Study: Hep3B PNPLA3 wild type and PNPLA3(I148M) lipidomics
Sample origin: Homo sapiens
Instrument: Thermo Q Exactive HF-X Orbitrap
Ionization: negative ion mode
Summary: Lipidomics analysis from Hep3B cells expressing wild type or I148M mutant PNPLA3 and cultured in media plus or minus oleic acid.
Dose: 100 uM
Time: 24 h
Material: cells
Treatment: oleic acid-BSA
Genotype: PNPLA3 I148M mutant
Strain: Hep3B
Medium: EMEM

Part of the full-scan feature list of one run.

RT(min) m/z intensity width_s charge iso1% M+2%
21.56 248.9886 5.4e4 12 - - -
21.56 429.1505 4.5e4 6 - - -
21.56 248.7139 3.5e4 11 - - -
21.57 249.0338 2.0e5 9 - - -
21.57 248.9747 1.9e5 8 - - -
21.57 959.8284 1.2e5 4 1 54 -
21.57 357.0112 6.4e4 9 - - -
21.57 373.0496 4.3e4 19 - - -
21.57 233.9896 3.6e4 22 - - -
21.57 439.8885 3.5e4 20 - - -
21.60 248.9845 7.6e4 9 - - -
21.60 248.9321 6.5e4 20 - - -
21.60 457.3884 6.0e4 33 - - -
21.60 401.9254 5.8e4 11 - - -
21.60 367.9607 5.5e4 9 - - -
21.60 248.9928 5.0e4 16 - - -
21.60 376.9036 5.0e4 11 - - -
21.60 668.6267 4.9e4 30 - - -
21.60 430.9285 4.8e4 12 - - -
21.60 503.8817 4.3e4 6 - - -
21.60 597.5460 4.2e4 8 - - -
21.60 535.4350 3.6e4 22 - - -
21.61 555.4987 2.8e5 30 1 44 8
21.61 334.9972 2.0e5 35 - - -
21.61 248.8874 1.8e5 7 - - -
21.61 584.5334 1.1e5 30 - - -
21.61 250.1082 9.4e4 12 - - -
21.61 430.0692 9.1e4 10 - - -
21.61 247.8200 8.4e4 12 - - -
21.61 569.5145 5.6e4 11 - - -
21.61 265.9506 4.5e4 15 - - -
21.61 570.5174 4.3e4 6 - - -
21.61 436.8769 3.9e4 6 - - -
21.61 250.1160 3.7e4 7 - - -
21.61 696.6580 3.7e4 6 - - -
21.63 536.8840 2.1e5 10 - - -
21.63 436.9493 1.1e5 38 - - -
21.63 503.9356 4.4e4 7 - - -
21.63 723.6864 3.9e4 7 - - -
21.63 471.3870 3.6e4 25 - - -
21.63 506.9817 3.5e4 19 - - -
21.64 274.9766 2.2e5 9 - - -
21.64 656.8850 1.9e5 6 - - -
21.64 611.5625 1.5e5 30 1 52 -
21.64 442.8939 1.1e5 11 - - -
21.64 485.4198 9.3e4 28 1 43 -
21.64 667.6242 8.2e4 30 - - -
21.64 762.6026 8.1e4 8 1 52 -
21.64 248.9359 7.6e4 10 - - -
21.64 214.3976 7.5e4 10 - - -
21.64 407.1687 5.5e4 30 - - -
21.64 688.9574 4.1e4 7 - - -
21.64 239.1288 3.8e4 30 - - -
21.66 499.4355 2.5e5 31 - - -
21.66 639.5932 1.0e5 28 - - -
21.66 513.4518 1.0e5 31 - - -
21.66 797.6029 9.3e4 7 1 59 -
21.66 715.6133 6.1e4 8 - - -
21.66 859.5871 5.7e4 5 1 60 -
21.66 273.9804 5.2e4 7 - - -
21.66 582.8804 5.0e4 9 - - -
21.66 640.9119 4.8e4 5 - - -
21.66 674.9346 4.4e4 5 - - -
21.66 646.8567 3.9e4 5 - - -
21.66 364.8790 3.7e4 7 - - -
21.66 324.9683 3.7e4 14 - - -
21.67 813.5979 1.8e5 8 - - -
21.67 538.9594 1.1e5 9 - - -
21.67 249.0293 1.1e5 6 - - -
21.67 578.8689 7.5e4 5 - - -
21.67 606.9471 7.4e4 7 - - -
21.67 510.8812 7.0e4 7 - - -
21.67 572.9244 6.7e4 7 - - -
21.67 469.9131 4.7e4 8 - - -
21.67 724.8734 4.3e4 5 - - -
21.69 460.9436 5.8e4 6 - - -
21.69 624.8679 4.1e4 5 - - -
21.69 390.8810 3.5e4 10 - - -
21.70 435.8939 6.6e4 19 - - -
21.73 999.8596 3.9e4 4 - - -
21.75 317.9512 7.1e4 32 - - -
21.75 404.9293 5.6e4 11 - - -
21.78 336.9416 5.0e4 11 - - -
21.79 973.8443 5.1e4 4 - - -
21.79 215.0046 3.5e4 33 - - -
21.81 485.0000 1.6e5 14 - - -
21.81 677.6818 1.2e5 41 1 51 13
21.81 705.7130 1.2e5 23 - - -
21.81 579.5723 1.0e5 22 - - -
21.81 511.4731 7.5e4 10 1 35 -
21.81 719.7286 7.4e4 21 - - -
21.81 559.4399 6.9e4 19 1 50 -
21.81 566.5602 6.3e4 13 - - -
21.81 747.7597 5.4e4 20 1 59 -
21.81 775.7910 4.9e4 20 1 60 -
21.81 767.7506 4.6e4 6 - - -
21.82 402.9846 2.0e5 36 - - -
21.82 537.5251 1.9e5 9 - - -
21.82 297.1529 9.6e4 12 - - -
21.82 607.6036 9.2e4 18 1 46 -
21.82 339.1999 8.8e4 229 1 25 -
21.82 455.4105 8.2e4 15 1 38 -
21.82 249.0295 6.2e4 5 - - -
21.82 761.7751 5.3e4 18 1 69 -
21.82 622.6227 5.3e4 8 - - -
21.82 789.8068 4.9e4 9 - - -
21.82 453.9261 4.9e4 45 - - -
21.82 329.2333 4.4e4 44 - - -
21.82 795.7809 4.0e4 6 - - -
21.82 575.4345 3.5e4 7 - - -
21.84 311.1686 2.1e5 232 1 21 7
21.84 691.6974 1.2e5 16 1 49 16
21.84 333.9378 8.2e4 17 - - -
21.84 401.9253 6.7e4 18 - - -
21.84 376.9035 5.2e4 18 - - -
21.84 460.9432 5.0e4 12 - - -
21.84 203.9285 4.7e4 41 - - -
21.84 624.8682 3.9e4 13 - - -
21.84 412.3877 3.7e4 15 - - -
21.85 374.9066 1.7e5 18 - - -
21.85 565.5564 1.6e5 19 - - -
21.85 470.9720 1.4e5 21 - - -
21.85 241.9960 1.4e5 6 2 18 -
21.85 593.5880 1.2e5 9 - - -
21.85 468.8965 1.1e5 47 - - -
21.85 804.5762 7.7e4 9 1 53 -
21.85 486.9962 6.6e4 10 - - -
21.85 242.9945 6.1e4 5 - - -
21.85 539.5051 5.4e4 11 1 30 -
21.85 587.4714 5.2e4 11 1 42 -
21.85 567.5365 4.6e4 8 - - -
21.85 636.6381 4.5e4 14 - - -
21.85 315.2539 4.3e4 30 - - -
21.85 484.4454 4.2e4 8 - - -
21.85 830.5925 4.2e4 8 - - -
21.85 595.5674 3.5e4 8 - - -
21.87 325.1842 1.5e5 193 - - -
21.87 733.7443 9.2e4 12 1 52 -
21.87 498.1531 7.4e4 9 - - -
21.87 706.7166 7.1e4 9 - - -
21.87 531.4084 6.2e4 15 1 44 -
21.87 720.7323 5.0e4 8 - - -
21.87 580.5756 4.9e4 10 - - -
21.87 453.0135 3.5e4 7 - - -
21.87 469.4260 3.5e4 8 - - -
21.88 306.9190 1.9e5 18 - - -
21.88 514.8929 1.1e5 15 - - -
21.88 224.8798 7.3e4 14 - - -
21.88 486.9460 3.5e4 8 - - -
21.90 1013.8758 9.7e4 7 1 61 -
21.91 460.1184 4.0e4 14 - - -
21.93 204.9699 1.5e5 12 - - -
21.93 359.0707 6.0e4 18 - - -
21.93 503.8818 4.0e4 19 - - -
21.94 286.0268 1.5e5 20 - - -
21.94 250.1085 1.1e5 11 - - -
21.94 247.8199 1.0e5 5 - - -
21.94 348.9540 6.6e4 50 - - -
21.94 248.7130 5.9e4 5 - - -
21.94 392.9560 4.7e4 20 - - -
21.94 387.1023 4.4e4 16 - - -
21.94 257.1760 4.2e4 17 - - -
21.94 373.0499 4.2e4 8 - - -
21.94 368.8895 4.1e4 14 - - -
21.94 357.0111 4.0e4 9 - - -
21.94 285.0316 3.6e4 35 - - -
21.94 429.1506 3.5e4 13 - - -
21.97 214.3970 7.5e4 20 - - -
21.97 322.8930 3.8e4 16 - - -
21.97 269.2123 3.8e4 30 - - -
21.97 358.0483 3.6e4 8 - - -
21.99 536.8839 2.0e5 21 - - -
21.99 300.9750 1.8e5 259 - - -
21.99 442.8940 1.6e5 21 - - -
21.99 249.0294 1.5e5 5 - - -
21.99 538.9594 1.3e5 21 - - -
21.99 430.0691 7.2e4 41 - - -
21.99 582.8803 5.8e4 21 - - -
21.99 546.9266 4.8e4 19 - - -
21.99 265.9505 4.6e4 14 - - -
21.99 554.9331 4.1e4 20 - - -
22.00 274.9767 2.6e5 41 - - -
22.00 410.9514 8.1e4 34 - - -
22.00 572.9245 7.8e4 38 - - -
22.00 407.1687 6.2e4 18 - - -
22.00 367.9605 6.2e4 16 - - -
22.00 469.9129 5.4e4 21 - - -
22.00 352.9880 5.3e4 12 - - -
22.00 231.9853 4.4e4 17 - - -
22.00 324.9683 4.0e4 21 - - -
22.00 556.8808 3.7e4 17 - - -
22.00 537.9014 3.7e4 22 - - -
22.00 503.9355 3.5e4 37 - - -
22.02 482.3358 3.6e4 19 - - -
22.03 248.9361 4.1e4 22 - - -
22.06 273.9804 6.7e4 39 - - -
22.09 300.0964 3.6e4 18 - - -
22.09 248.9884 3.5e4 11 - - -
22.12 839.6185 5.0e4 13 - - -
22.12 248.8831 4.0e4 7 - - -
22.17 313.2385 4.6e4 33 - - -
22.18 797.6028 3.4e5 12 1 49 17
22.18 793.6293 1.6e5 14 1 50 -
22.18 763.6046 8.0e4 15 - - -
22.18 843.5928 7.3e4 13 1 53 -
22.18 777.6340 6.5e4 10 - - -
22.18 657.4746 3.7e4 18 - - -
22.18 569.4950 3.6e4 13 - - -
22.18 781.6072 3.5e4 7 - - -
22.20 859.5877 1.8e5 14 1 60 25
22.20 811.5819 4.5e4 8 - - -
22.23 248.9845 4.1e4 10 - - -
22.23 571.4761 3.9e4 29 - - -
22.24 295.9510 6.0e4 10 - - -
22.24 624.8683 4.5e4 18 - - -
22.24 762.7791 3.6e4 32 - - -
22.26 248.8871 1.3e5 22 - - -
22.26 510.8811 1.0e5 18 - - -
22.26 249.0288 9.2e4 9 - - -
22.26 650.8685 4.1e4 10 - - -
22.26 299.2591 4.0e4 70 - - -
22.26 605.8880 3.7e4 20 - - -
22.26 823.8124 3.7e4 10 - - -
22.26 207.0883 3.6e4 36 - - -
22.26 465.4310 3.5e4 30 - - -
22.27 528.9305 4.3e4 18 - - -
22.27 444.8911 4.1e4 27 - - -
22.27 803.8227 3.5e4 64 - - -
22.29 214.3999 6.5e4 20 - - -
22.29 596.9187 3.7e4 14 - - -
22.30 229.1080 3.9e4 17 - - -
22.30 297.1621 3.5e4 175 - - -
22.32 249.0354 1.1e5 18 - - -
22.32 248.8908 1.1e5 15 - - -
22.32 295.2276 4.2e4 28 - - -
22.33 566.9015 4.0e4 72 - - -
22.35 229.9057 6.1e4 18 - - -
22.35 362.9401 5.0e4 16 - - -
22.35 640.9113 4.8e4 24 - - -
22.36 297.0591 5.1e4 37 - - -
22.38 500.8523 3.5e4 15 - - -
22.39 674.9346 6.7e4 45 - - -
22.39 248.9321 5.0e4 17 - - -
22.39 248.9842 5.0e4 8 - - -
22.41 296.8928 6.6e4 17 - - -
22.41 672.8592 6.2e4 22 - - -
22.41 280.8983 5.9e4 16 - - -
22.41 364.8792 3.9e4 23 - - -
22.42 606.9470 9.8e4 20 - - -
22.42 570.5178 3.7e4 26 - - -
22.44 578.8689 9.0e4 21 - - -
22.44 646.8566 5.6e4 58 - - -
22.44 740.8472 4.2e4 27 - - -
22.45 249.0278 5.0e4 12 - - -
22.50 473.2824 5.6e4 21 1 33 -
22.63 214.4017 4.6e4 17 - - -
22.69 244.9005 1.6e5 193 - - -
22.71 810.9097 3.9e4 78 - - -
22.76 274.0878 3.6e4 37 - - -
22.79 248.9359 3.6e4 17 - - -
22.80 541.4641 5.5e4 108 - - -
22.80 355.3218 3.8e4 15 - - -
22.82 714.8441 4.2e4 64 - - -
22.85 782.8319 3.7e4 23 - - -
22.91 699.6046 3.6e4 28 - - -
22.96 693.6528 3.8e4 23 - - -
23.03 659.4540 4.5e4 120 - - -
23.03 625.5776 3.9e4 26 - - -
23.05 645.1508 3.5e4 33 - - -
23.06 248.9725 3.4e5 32 - - -
23.11 727.6004 1.2e5 152 - - -
23.11 640.5959 6.0e4 58 - - -
23.11 615.5028 3.9e4 112 - - -
23.13 764.6083 3.5e4 21 - - -
23.19 696.6579 4.6e4 115 - - -
23.19 845.5977 4.3e4 23 - - -
23.20 462.3226 6.5e4 94 - - -
23.20 711.6544 4.2e4 39 - - -
23.20 816.6070 3.9e4 20 - - -
23.23 744.5987 1.0e5 175 - - -
23.25 811.5821 9.2e4 24 1 48 -
23.25 841.6272 4.0e4 11 - - -
23.27 778.6376 4.4e4 33 - - -
23.27 795.6341 3.7e4 24 - - -
23.28 795.5880 4.4e4 31 - - -
23.28 570.5178 4.0e4 70 - - -
23.30 610.5615 8.1e4 135 - - -
23.30 214.3991 7.4e4 33 - - -
23.30 597.5466 4.9e4 25 - - -
23.31 529.4716 4.6e4 72 - - -
23.31 860.8476 4.3e4 62 - - -
23.31 774.6443 3.7e4 38 - - -
23.31 1013.8771 3.7e4 20 - - -
23.33 731.6223 2.5e5 153 - - -
23.33 241.9961 1.1e5 8 - - -
23.33 483.4418 1.0e5 102 1 37 -
23.33 248.9481 8.0e4 11 - - -
23.33 369.3374 5.0e4 41 - - -
23.33 782.8319 4.3e4 33 - - -
23.33 317.9652 4.0e4 18 - - -
23.33 595.5682 3.5e4 17 - - -
23.34 248.9722 3.3e5 5 - - -
23.34 425.4001 2.1e5 199 1 42 -
23.34 248.8851 7.0e4 15 - - -
23.34 582.5306 6.7e4 162 - - -
23.34 383.3531 6.4e4 40 - - -
23.34 742.9224 5.8e4 20 - - -
23.34 525.4706 5.7e4 117 - - -
23.34 789.8070 4.0e4 69 - - -
23.34 386.9397 3.8e4 27 - - -
23.34 686.5914 3.6e4 21 - - -
23.34 493.4627 3.5e4 34 - - -
23.34 486.0028 3.5e4 12 - - -
23.36 453.4313 3.2e5 174 1 32 -
23.36 439.4155 2.9e5 152 1 31 -
23.36 495.4783 2.9e5 125 1 37 -
23.36 509.4938 2.5e5 178 1 46 9
23.36 397.3686 2.0e5 70 1 27 -
23.36 411.3844 1.5e5 149 - - -
23.36 551.5409 1.5e5 158 1 51 -
23.36 485.4198 1.3e5 163 - - -
23.36 249.0325 9.0e4 12 - - -
23.36 538.5288 8.1e4 29 - - -
23.36 204.9701 6.8e4 13 - - -
23.36 761.6045 6.8e4 41 - - -
23.36 242.9944 5.9e4 10 - - -
23.36 539.5049 5.3e4 31 - - -
23.36 296.8927 5.2e4 11 - - -
23.36 594.5916 4.9e4 49 - - -
23.36 567.5366 4.7e4 10 - - -
23.36 636.6386 4.0e4 5 - - -
23.36 831.8536 4.0e4 18 - - -
23.36 497.4580 3.7e4 54 - - -
23.37 523.5095 2.0e5 184 1 39 -
23.37 608.6072 4.4e4 19 - - -
23.37 497.4394 4.2e4 151 - - -
23.37 204.0410 4.1e4 12 - - -
23.37 693.6523 3.9e4 24 - - -
23.39 702.5873 1.7e5 152 - - -
23.39 727.6481 9.0e4 152 - - -
23.39 817.8373 3.8e4 26 - - -
23.39 226.9109 3.5e4 16 - - -
23.40 599.5078 4.6e4 25 - - -
23.40 465.4311 4.1e4 26 - - -
23.40 239.1287 3.9e4 32 - - -
23.42 581.5275 1.6e5 155 - - -
23.43 795.6347 4.6e4 46 - - -
23.43 711.6540 4.4e4 93 - - -
23.45 717.6115 4.8e4 49 - - -
23.45 285.2071 3.8e4 86 - - -
23.46 621.4755 4.6e4 45 - - -
23.49 681.6156 5.6e4 55 - - -
23.49 764.6074 5.3e4 5 - - -
23.49 300.9197 3.8e4 29 - - -
23.52 695.6555 8.0e4 157 - - -
23.52 203.0597 4.0e4 54 - - -
23.52 691.6972 3.5e4 32 - - -
23.56 737.5803 1.4e5 100 1 49 -
23.56 650.5145 3.8e4 19 - - -
23.59 685.5055 5.8e4 40 - - -
23.59 249.0307 4.9e4 20 - - -
23.60 668.6268 5.4e4 39 - - -
23.60 1097.8598 4.2e4 11 - - -
23.62 214.3981 5.9e4 6 - - -
23.65 528.4700 1.9e5 186 - - -
23.66 736.5852 1.6e5 165 - - -
23.66 584.5338 1.1e5 163 - - -
23.66 816.6075 4.4e4 42 - - -
23.70 609.5582 1.6e5 182 - - -
23.70 811.5818 9.6e4 97 - - -
23.70 599.5076 3.9e4 21 - - -
23.74 1018.8405 3.8e4 36 - - -
23.76 629.4432 5.3e4 105 - - -
23.77 857.5721 3.5e4 19 - - -
23.80 667.6251 1.0e5 186 - - -
23.80 1141.8432 4.3e4 39 1 62 -
23.82 748.6189 7.9e4 128 - - -
23.85 249.0347 4.4e4 34 - - -
23.85 741.5693 4.2e4 73 - - -
23.87 793.6291 3.0e5 98 - - -
23.87 720.5898 7.1e4 100 - - -
23.87 649.5122 6.2e4 35 1 35 -
23.90 860.8480 3.5e4 28 - - -
23.90 484.4455 3.5e4 42 - - -
23.93 719.5866 1.3e5 133 - - -
23.94 751.7170 4.8e4 153 - - -
23.94 699.6017 3.9e4 14 - - -
23.94 330.0360 3.8e4 34 - - -
23.96 612.5652 9.4e4 183 - - -
23.96 723.6860 6.3e4 41 - - -
23.96 773.6418 6.2e4 149 - - -
23.97 714.6237 9.2e4 152 - - -
23.97 686.5921 4.4e4 24 - - -
23.97 723.6267 4.1e4 137 - - -
23.97 1080.8599 3.5e4 24 - - -
23.99 569.5150 7.2e4 81 - - -
23.99 703.5905 5.2e4 116 - - -
24.00 1027.8661 3.2e5 194 - - -
24.00 585.5345 3.5e4 75 - - -
24.02 457.3883 8.6e4 137 - - -
